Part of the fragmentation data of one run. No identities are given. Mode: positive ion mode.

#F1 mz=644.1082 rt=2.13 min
m/z         Intensität
-----------------------
239.0568    22
267.0497    32
295.0498    394
296.0526    94
297.0544    21
309.0327    24
313.0598    129
314.0232    25
314.0627    37
323.0288    117
332.0329    86
335.0428    999
336.0459    129
341.0398    25
353.0549    58
369.0235    35
387.0330    48
405.0434    22

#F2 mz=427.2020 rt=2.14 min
m/z         Intensität
-----------------------
72.0521     86
120.0537    72
121.0054    70
150.0709    613
166.0680    112
180.0820    209
182.0980    147
198.0745    90
198.0957    267
200.1087    75
216.1068    949
217.1104    111
239.0556    291
244.0839    100
265.1436    150
267.0514    128
274.0968    76
292.1074    73
295.0497    219
309.1190    194
327.1263    227
343.1562    999
344.1582    142
345.1613    78
373.1692    175
386.2008    107
391.1779    238
392.1842    88

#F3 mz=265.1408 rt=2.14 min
m/z         Intensität
-----------------------
72.0521     331
73.0540     37
81.0184     39
84.0568     46
91.0297     38
103.0277    53
116.0477    42
120.0572    999
121.0600    75
124.9710    31
130.9796    41
136.0519    35
145.0075    51
155.0682    38
164.0579    36
165.0521    90
166.0680    98
174.0754    41
179.0613    30
183.0597    34
190.0298    33
194.0049    92
203.0101    52
206.0860    34
221.0454    56
239.0555    381
255.0405    36

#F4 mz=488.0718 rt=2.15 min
m/z         Intensität
-----------------------
121.0043    118
129.0801    92
159.0929    104
213.1062    99
223.0601    126
239.0565    262
240.0599    94
251.0889    68
267.0540    330
295.0490    999
296.0550    217
304.0422    75
309.0266    123
310.0377    73
313.0595    364
314.0259    140
314.0658    86
318.0372    82
323.0273    271
326.0836    91
332.0356    112
351.0035    135
357.0295    72
369.0194    373
370.0249    97
387.0273    270
388.0446    83
405.0396    98

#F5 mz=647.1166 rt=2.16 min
m/z         Intensität
-----------------------
239.0561    86
267.0502    57
295.0482    218
296.0493    72
309.0306    28
313.0608    148
314.0217    36
314.0640    27
318.0364    28
323.0286    78
332.0357    53
335.0427    999
336.0467    209
337.0506    26
351.0095    51
353.0538    69
369.0194    36
387.0310    72
405.0439    22
631.0799    30
645.0753    38

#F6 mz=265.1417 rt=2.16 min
m/z         Intensität
-----------------------
72.0512     325
103.0290    58
107.0230    33
113.0826    29
116.0466    85
120.0571    999
121.0088    48
121.0618    97
131.0241    38
134.0366    28
149.0365    26
165.0505    55
166.0647    195
174.0246    25
175.0709    33
181.0439    42
183.0622    30
194.0057    40
195.0082    30
198.1057    29
206.0859    88
209.0579    30
210.0489    56
211.0581    34
223.0573    27
238.0506    26
239.0554    298
240.0562    33

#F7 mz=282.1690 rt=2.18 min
m/z         Intensität
-----------------------
95.0362     25
99.0525     22
110.0469    130
127.0886    47
136.0516    28
165.0826    39
209.1479    51
218.1505    22
221.1483    75
222.1539    24
236.1607    999
237.1639    128
282.1684    99

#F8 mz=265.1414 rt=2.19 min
m/z         Intensität
-----------------------
72.0519     525
85.0022     55
103.0303    88
105.0073    34
107.0230    46
116.0466    90
118.0169    30
120.0565    999
121.0140    34
121.0615    81
131.0261    59
134.0137    22
135.0433    23
141.0480    24
153.0494    27
154.1127    23
155.0639    56
165.0491    34
166.0658    122
167.0650    49
183.0595    37
184.9947    23
194.0070    47
210.0500    28
220.1199    32
238.0484    27
239.0560    297
240.0605    52

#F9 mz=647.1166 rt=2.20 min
m/z         Intensität
-----------------------
239.0546    57
267.0528    38
295.0480    270
296.0523    59
297.0529    20
309.0315    39
313.0588    133
314.0246    29
314.0599    21
317.0318    27
318.0364    28
323.0291    104
332.0350    69
335.0424    999
336.0465    191
341.0435    25
351.0099    43
353.0537    69
369.0199    53
387.0302    73
405.0462    31
631.0906    33
635.0861    21
645.0758    32

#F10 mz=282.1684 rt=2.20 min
m/z         Intensität
-----------------------
95.0347     35
99.0541     27
110.0466    130
125.9999    20
127.0896    21
136.0535    47
165.0812    52
209.1464    37
221.1478    65
236.1608    999
237.1619    128
238.1707    23
282.1682    110

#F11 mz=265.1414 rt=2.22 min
m/z         Intensität
-----------------------
70.0365     36
72.0524     451
85.0012     172
103.0296    82
105.0087    72
107.0235    58
116.0461    57
120.0567    999
121.0614    146
123.0199    35
127.0105    26
131.0247    44
134.0373    28
135.0199    30
144.0793    33
145.0054    27
146.0379    35
149.0371    29
152.0499    27
165.0499    63
166.0647    96
181.0457    32
183.0625    62
185.0797    53
194.0030    66
202.1054    51
220.1174    25
239.0561    246

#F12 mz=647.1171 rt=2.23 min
m/z         Intensität
-----------------------
239.0558    46
240.0577    21
267.0512    35
268.0539    30
295.0481    229
296.0516    35
309.0306    37
313.0591    109
314.0226    25
314.0624    27
323.0296    60
332.0346    43
335.0426    999
336.0477    155
353.0557    55
354.0531    20
369.0177    44
387.0316    53
388.0357    29
405.0447    27
631.0885    42
635.0806    22
645.0673    37

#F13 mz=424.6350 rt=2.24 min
m/z         Intensität
-----------------------
95.0350     49
110.0459    53
126.0013    153
150.0728    51
154.1128    65
185.0799    999
186.0843    113
213.1055    66
239.0552    68
244.0819    54
277.1112    51
295.0492    229
301.0834    55
314.0981    49
315.1100    54
337.1065    50
343.1558    185
344.1593    47
351.1051    889
352.1033    98
359.1030    179
373.1697    55
378.1955    56
381.1444    661
382.1437    105
382.2635    53
391.1762    57
404.1136    70

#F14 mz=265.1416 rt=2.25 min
m/z         Intensität
-----------------------
70.0367     49
72.0524     88
85.0015     679
86.0050     40
95.0221     56
103.0289    116
105.0081    265
106.0178    35
107.0225    36
116.0453    230
120.0573    999
121.0041    56
121.0597    139
126.0013    53
127.0092    51
129.0487    42
130.9796    41
134.0397    43
144.0801    93
153.0444    32
165.0509    79
173.0651    31
185.0787    36
195.0519    42
207.0520    64
220.1155    40
239.0556    174
240.0554    47

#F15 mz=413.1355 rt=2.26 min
m/z         Intensität
-----------------------
110.0463    21
120.0426    38
136.0395    999
137.0419    74
162.0211    656
163.0248    46
185.0806    33
268.0890    22
281.0861    264
282.0897    39

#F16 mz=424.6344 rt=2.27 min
m/z         Intensität
-----------------------
86.0684     131
116.0464    102
121.0045    258
125.9985    82
128.0457    92
129.0797    138
184.0698    96
185.0792    999
186.0826    236
187.0809    114
213.1066    145
239.0551    145
264.1086    101
286.0576    122
294.0905    96
295.0454    502
296.0520    119
310.1656    152
314.0541    143
341.1439    158
343.1571    165
344.0934    92
351.1050    614
372.0873    137
381.1419    547
382.1396    95
389.1661    186
391.1758    82

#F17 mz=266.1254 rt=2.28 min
m/z         Intensität
-----------------------
85.0008     999
86.0031     30
95.0234     34
104.0312    51
105.0076    350
116.0485    39
120.0558    166
121.0076    38
121.0613    139
123.0207    57
129.0571    45
131.0232    33
131.0632    32
136.0415    91
137.0392    40
144.0805    94
151.0418    30
152.0504    42
165.0486    35
194.0071    39
206.0688    34
207.0483    134
220.1142    60
222.1341    36
236.0630    28
239.0541    83
248.1152    89
266.1276    75

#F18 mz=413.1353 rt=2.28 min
m/z         Intensität
-----------------------
110.0453    166
116.0462    185
121.0027    110
126.0018    75
129.0798    95
130.0272    68
133.0310    66
136.0397    999
137.0417    84
162.0221    631
163.0248    144
165.0333    90
169.1146    89
185.0792    261
197.1069    76
201.1048    76
207.1025    65
212.0980    77
213.1021    69
224.0907    64
239.0594    150
242.0607    64
264.0782    65
267.0488    71
281.0880    234
295.0529    75
317.0622    78
396.2029    74

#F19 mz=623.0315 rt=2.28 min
m/z         Intensität
-----------------------
289.9298    42
291.9265    40
330.0633    56
331.9432    84
351.9524    62
393.9604    125
413.9701    138
415.9675    119
455.9815    153
475.9877    185
477.9851    265
540.0038    882
541.0006    73
558.0142    206
623.0313    999

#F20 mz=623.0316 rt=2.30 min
m/z         Intensität
-----------------------
289.9303    66
291.9301    39
330.0631    55
331.9447    57
333.9369    44
351.9522    50
393.9625    144
413.9707    76
415.9670    117
455.9814    131
457.9799    42
475.9885    146
477.9864    294
478.9853    40
540.0032    695
541.0062    86
558.0130    245
623.0320    999

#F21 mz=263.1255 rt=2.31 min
m/z         Intensität
-----------------------
70.0355     66
85.0006     68
86.0688     37
91.0284     43
95.0312     37
103.0294    64
107.0248    29
116.0456    215
120.0570    999
121.0052    38
121.0603    108
126.0004    67
127.0078    59
130.0431    33
134.0123    36
141.0788    30
147.0221    22
157.0544    34
158.0400    26
165.0501    42
174.0280    54
175.0217    25
185.0796    76
186.0859    23
221.0430    23
223.0585    22
239.0546    43
240.0601    26

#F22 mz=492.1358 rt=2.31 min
m/z         Intensität
-----------------------
70.0358     27
86.0697     39
95.0367     25
110.0466    554
111.0517    44
121.0041    106
129.0797    71
136.0556    29
149.0519    24
152.0608    533
153.0645    34
156.0562    516
157.0603    49
166.0637    23
171.0602    22
180.0578    212
185.0789    37
198.0694    999
199.0745    68
239.0557    265
240.0601    59
267.0536    228
268.0565    43
279.1584    23
295.0491    483
296.0518    70
297.0530    37
407.1457    30

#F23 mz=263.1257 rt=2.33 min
m/z         Intensität
-----------------------
70.0365     81
91.0285     42
93.0425     29
95.0319     25
103.0276    99
105.0053    25
107.0236    20
116.0458    280
120.0570    999
121.0598    73
126.0016    102
127.0085    63
133.0074    33
134.0144    21
165.0485    33
174.0269    64
185.0789    57
186.0867    41
221.0433    30
222.0518    23
223.0575    23
225.0266    21
240.0613    25
250.0472    21
254.0247    22

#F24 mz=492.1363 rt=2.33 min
m/z         Intensität
-----------------------
86.0698     38
95.0328     35
110.0464    594
111.0456    30
121.0058    64
152.0609    501
153.0654    62
156.0556    428
157.0594    32
158.0709    23
180.0590    158
181.0680    23
185.0770    29
187.0869    30
198.0699    999
199.0722    123
239.0550    206
240.0570    46
267.0518    145
295.0487    445
296.0534    109

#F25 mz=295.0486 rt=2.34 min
m/z         Intensität
-----------------------
95.0341     21
114.0306    24
121.0054    62
127.0092    52
128.0468    35
137.0230    172
138.0265    21
153.0489    24
160.0907    20
165.0496    78
183.0605    54
185.0799    57
193.0490    23
206.1051    27
211.0548    23
216.0852    21
221.0433    28
234.0948    22
239.0558    999
240.0595    103
267.0516    60
295.0499    47

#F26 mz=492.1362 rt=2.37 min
m/z         Intensität
-----------------------
70.0352     71
86.0695     260
95.0331     79
102.0283    85
110.0469    732
111.0479    77
112.0507    94
120.0545    99
121.0033    118
129.0793    209
136.0523    158
152.0601    559
156.0560    587
157.0610    77
171.0582    72
180.0571    162
185.0777    94
198.0698    999
199.0707    137
201.1086    120
230.1249    72
239.0553    295
267.0535    192
280.1053    123
295.0477    430
296.0526    120
407.1519    127
455.1771    86

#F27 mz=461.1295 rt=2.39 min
m/z         Intensität
-----------------------
86.0696     72
100.0496    81
110.0472    43
121.0042    51
127.0261    74
129.0794    85
145.0382    55
166.0549    102
167.0611    236
168.1047    55
173.0341    72
185.0775    52
187.0893    63
212.0571    56
243.0974    79
271.0941    291
272.0969    83
283.0969    54
288.0705    46
295.0509    54
299.0936    110
327.0894    51
374.0956    111
418.1967    45
433.0952    62
433.1332    47
443.1219    44
461.1287    999

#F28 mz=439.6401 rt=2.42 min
m/z         Intensität
-----------------------
70.0358     126
84.0538     153
86.0700     125
102.0289    139
110.0471    293
116.0468    191
121.0038    273
126.0002    145
127.0120    151
128.0466    160
128.0854    157
129.0797    313
130.0265    124
136.0520    193
156.0576    182
173.1104    397
185.0792    331
213.1080    134
227.0844    130
239.0562    234
295.0497    999
305.0633    145
309.1174    151
314.1021    146
341.1427    381
395.6507    210
396.1498    137
437.2142    179

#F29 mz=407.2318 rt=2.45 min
m/z         Intensität
-----------------------
86.0697     116
100.0500    39
110.0463    40
128.0837    60
129.0791    60
164.0870    470
165.0906    57
168.0828    60
185.0797    42
194.0999    137
196.1153    184
210.0957    158
212.1119    375
213.1143    40
230.1232    999
231.1273    136
240.1087    59
245.1716    91
258.1210    121
276.1303    47
323.1865    804
324.1894    158
325.1975    69
335.1878    40
353.1972    207
371.2093    253
372.2122    51
389.2198    72

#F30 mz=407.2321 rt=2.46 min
m/z         Intensität
-----------------------
86.0693     134
96.0180     67
110.0474    43
128.0843    66
129.0787    40
164.0869    483
165.0912    62
168.0838    43
194.1000    108
196.1150    141
210.0961    147
212.1113    314
213.1147    42
214.1285    37
230.1231    999
231.1271    129
240.1093    44
245.1720    65
255.1571    47
258.1205    93
262.0689    58
276.1316    44
323.1858    764
324.1878    168
353.1982    211
371.2080    225
372.2110    41
389.2265    62

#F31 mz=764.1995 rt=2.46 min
m/z         Intensität
-----------------------
130.0270    67
162.0012    44
179.0295    242
208.0433    399
209.0457    42
226.0544    102
238.0562    306
239.0584    79
245.0456    40
256.0680    200
274.0793    128
289.0367    52
291.0536    54
295.0491    999
296.0523    184
308.0794    37
311.0569    38
386.0948    171
387.0947    35
416.1036    60
434.1158    55
473.0983    97
680.1567    129
681.1613    52
710.1660    38
728.1783    36
746.1840    42
764.1960    36

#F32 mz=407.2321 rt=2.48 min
m/z         Intensität
-----------------------
86.0693     247
96.0181     130
110.0467    79
120.0577    61
128.0842    67
129.0804    86
132.0778    59
136.0526    88
164.0872    690
168.0803    59
185.0786    107
194.0984    141
196.1150    123
201.1055    104
210.0962    289
212.1117    416
213.1158    90
230.1232    976
231.1251    154
245.1717    68
258.1203    113
276.1313    69
277.1766    59
323.1861    999
324.1889    186
325.1956    60
353.1968    213
371.2093    220

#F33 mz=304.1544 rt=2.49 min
m/z         Intensität
-----------------------
72.0515     90
86.0689     43
95.0337     34
98.0334     27
110.0449    24
117.0312    27
118.0410    54
130.0427    119
132.0581    359
133.0615    37
142.0430    108
143.0473    29
144.0588    350
145.0622    37
146.0381    414
147.0412    58
159.0713    772
160.0554    25
160.0732    79
170.0409    140
171.0453    30
188.0522    999
189.0570    79
205.0801    105
239.0535    27
259.1304    25
287.1264    45
288.1472    48

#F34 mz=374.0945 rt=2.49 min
m/z         Intensität
-----------------------
84.0533     87
86.0683     82
102.0307    43
110.0465    76
116.0484    62
120.0551    66
121.0032    45
126.0006    43
127.0077    112
129.0790    61
156.0583    66
184.0582    333
185.0652    320
186.0680    79
198.1040    56
200.1148    66
210.0616    50
212.0542    999
213.0587    124
224.0520    57
239.0550    77
251.1072    210
269.1210    211
270.1241    48
279.1564    46
328.1952    63
346.0985    67
374.0933    812

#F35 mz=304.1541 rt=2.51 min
m/z         Intensität
-----------------------
72.0516     95
86.0693     132
95.0335     92
110.0468    126
121.0056    64
126.0019    120
130.0440    169
132.0576    639
132.0779    96
142.0435    119
143.0953    81
144.0589    447
145.0629    86
146.0382    273
159.0711    999
160.0774    155
161.0978    71
170.0410    285
188.0526    684
204.0857    91
205.0921    439
206.0940    81
222.0534    84
260.1529    399
261.1585    355
288.1480    574
289.1485    63
291.1324    120

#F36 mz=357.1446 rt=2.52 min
m/z         Intensität
-----------------------
72.0526     62
86.0690     70
110.0469    96
120.0560    53
121.0059    119
126.0014    176
127.0099    118
129.0801    95
154.1112    54
170.0538    76
184.0717    90
185.0798    999
186.0867    379
197.1109    82
214.1276    93
239.0574    78
243.1318    60
267.0537    73
271.1341    72
295.0502    65
295.1535    66
299.1217    56
317.1392    60
323.1309    69
326.1428    144
338.2326    59
352.1918    80
355.1761    105

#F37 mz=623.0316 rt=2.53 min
m/z         Intensität
-----------------------
127.0083    33
185.0795    26
331.9435    37
351.9536    36
393.9638    66
403.1059    55
413.9738    49
415.9673    51
428.1378    30
429.1263    28
444.1312    29
455.9825    66
475.9894    77
477.9848    157
490.1378    35
518.1356    631
519.1388    193
520.1361    52
534.1293    78
535.1363    36
540.0034    383
541.0090    45
558.0152    135
577.2104    999
578.2120    371
579.2130    117
621.2001    149
623.0312    539

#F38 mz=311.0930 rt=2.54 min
m/z         Intensität
-----------------------
95.0347     139
107.0247    260
110.0469    125
119.0258    165
121.0053    152
126.0009    278
127.0096    282
132.0590    299
154.1123    106
157.0445    123
185.0788    999
186.0859    365
202.0416    239
214.0471    120
218.1013    106
223.0582    151
228.0854    212
232.0829    191
246.0971    221
249.0765    150
249.1451    138
250.0865    251
252.0954    162
260.0681    87
264.1094    104
274.0915    238
275.0970    141
311.0913    243

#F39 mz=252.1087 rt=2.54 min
m/z         Intensität
-----------------------
105.0448    88
108.0183    100
109.0273    102
110.0354    172
118.0414    259
119.0464    49
121.0059    66
122.0366    390
123.0430    54
130.0427    58
132.0581    353
134.0389    50
136.0540    94
145.0657    89
149.0748    52
158.0756    77
160.0917    728
161.0952    116
178.1028    401
188.0874    94
192.0694    58
206.1004    999
207.1021    66
216.0845    387
217.0884    55
223.0624    56
234.0956    318
252.1109    51

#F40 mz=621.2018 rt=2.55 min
m/z         Intensität
-----------------------
86.0683     40
156.0551    34
185.0787    34
249.1446    39
269.9268    50
289.9319    50
291.9272    39
331.9465    80
351.9514    87
373.9523    35
393.9621    207
413.9723    144
415.9662    112
455.9807    173
457.9823    67
475.9892    184
477.9843    333
494.0019    34
518.1343    191
519.1429    71
534.1368    34
540.0044    999
541.0076    111
558.0142    272
577.2089    325
578.2123    180
579.2180    41
621.1978    78

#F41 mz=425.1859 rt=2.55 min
m/z         Intensität
-----------------------
110.0461    83
116.0456    227
120.0569    156
121.0042    119
129.0783    78
132.0598    74
144.0595    72
156.0577    66
171.0603    95
185.0793    102
198.0737    217
210.0744    67
228.0855    96
239.0536    90
242.0893    68
246.0983    192
247.1030    84
263.1249    123
264.1102    999
265.1124    175
295.0472    132
302.1333    69
320.1399    189
341.1400    759
342.1433    144
389.1642    564
390.1653    104
407.1745    98

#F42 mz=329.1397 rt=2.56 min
m/z         Intensität
-----------------------
70.0364     58
86.0687     111
91.0274     166
95.0322     111
107.0241    96
110.0461    106
119.0248    210
120.0564    188
121.0169    80
126.0005    57
127.0113    102
128.0472    76
129.0771    69
136.0532    999
137.0557    50
146.0392    70
149.0740    61
154.1123    88
156.0572    77
166.0675    79
169.1147    78
184.1125    84
187.1283    71
198.1055    60
239.0579    62
261.1478    88
302.1510    79
329.1412    54

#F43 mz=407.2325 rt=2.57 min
m/z         Intensität
-----------------------
86.0691     188
110.0465    56
120.0571    62
128.0848    65
135.0587    56
156.0451    93
164.0875    552
168.0825    134
186.0932    81
194.0997    161
196.1162    207
210.0959    182
212.1113    375
230.1231    797
231.1266    125
239.0569    94
245.1718    100
258.1207    79
277.1780    66
295.0476    54
305.1760    65
323.1864    999
324.1891    194
325.2007    61
335.1868    50
353.1989    230
371.2089    204
372.2132    56

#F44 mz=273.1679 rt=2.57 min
m/z         Intensität
-----------------------
68.0201     85
84.0175     247
85.0227     33
86.0324     63
86.0690     62
96.0166     100
105.0434    38
107.0236    37
112.9975    35
113.0477    72
114.0308    999
115.0333    53
121.0060    226
122.0088    37
127.0904    43
130.0268    590
131.0330    39
136.0362    35
137.0389    77
139.0286    46
142.0282    492
156.0595    43
159.0571    166
182.1365    54
184.0566    78
187.1001    33
189.0860    34
256.1231    33

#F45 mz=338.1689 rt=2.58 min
m/z         Intensität
-----------------------
95.0320     29
110.0461    49
136.0391    999
137.0410    79
139.0279    51
152.0354    115
156.0561    27
279.1567    22
285.0443    29
295.1542    62
302.1515    50
318.1451    27
320.1600    115
321.1617    21
323.1471    26
338.1720    84

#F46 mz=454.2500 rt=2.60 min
m/z         Intensität
-----------------------
84.0536     65
86.0689     73
95.0351     96
110.0465    77
113.0459    79
120.0570    54
129.0793    57
130.0284    46
136.0395    261
161.0727    49
185.0790    43
237.1446    94
239.0576    55
258.1199    61
276.1332    559
277.1358    79
306.1594    71
307.1913    190
308.1917    42
320.1608    999
321.1643    176
348.2189    72
351.1818    148
365.1970    44
410.2573    205
411.2618    52
451.2404    89
452.2090    106

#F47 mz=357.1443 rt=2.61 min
m/z         Intensität
-----------------------
95.0337     80
110.0458    64
116.0459    68
121.0048    416
126.0007    178
127.0090    122
130.0282    68
152.0350    118
153.0373    80
185.0796    999
186.0842    169
187.0750    72
197.0812    318
198.0869    96
202.0318    100
213.1136    119
229.0713    70
240.0607    140
253.1759    126
281.1135    77
299.1284    76
308.2223    69
313.1515    119
323.1324    90
326.1047    88
326.1471    91
340.1963    72
341.2027    96

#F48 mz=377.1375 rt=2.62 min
m/z         Intensität
-----------------------
110.0471    24
120.0576    58
121.0037    23
162.0014    36
164.0870    36
172.0677    164
198.0491    62
200.0630    72
200.1115    62
216.0609    111
235.0940    23
243.0728    999
244.0762    128
323.1853    27
359.1267    53
377.1373    290

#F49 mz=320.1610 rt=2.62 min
m/z         Intensität
-----------------------
95.0595     29
123.0573    34
136.0392    999
137.0419    61
258.1203    74
276.1320    181
277.1358    26
302.1490    114
303.1553    23
320.1615    283

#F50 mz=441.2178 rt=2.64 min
m/z         Intensität
-----------------------
86.0691     194
96.0176     87
110.0467    212
120.0564    164
121.0040    75
127.0106    90
156.0553    237
164.0872    552
166.0652    82
185.0787    141
194.0995    130
196.1154    132
212.1118    410
230.1231    999
231.1276    98
234.0947    84
239.0574    89
244.0820    219
253.0343    102
292.1057    86
295.0482    99
320.0536    102
357.1724    839
358.1754    224
387.1811    240
405.1928    344
406.1963    90
423.2086    86

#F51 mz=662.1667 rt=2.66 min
m/z         Intensität
-----------------------
75.9926     44
86.0691     26
120.0575    26
121.0036    38
129.0799    40
130.0276    56
142.0102    25
143.9896    30
162.0021    214
163.0050    29
179.0297    458
180.0300    39
185.0754    42
233.0430    170
234.0462    30
239.0543    45
245.0424    29
267.0523    72
291.0524    32
295.0489    999
296.0515    207
297.0541    29
308.0794    363
309.0816    42
323.0453    140
324.0519    33
355.0706    72
356.0749    29

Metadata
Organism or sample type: Scutiger ellisii
MS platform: impact HD
Study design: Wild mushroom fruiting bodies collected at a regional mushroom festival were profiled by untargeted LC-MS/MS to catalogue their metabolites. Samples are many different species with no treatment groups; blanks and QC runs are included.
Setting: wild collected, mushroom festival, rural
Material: mushroom fruiting body tissue
Extract: methanol
Study: Mount Pisgah Mushrooms 2019 Samples
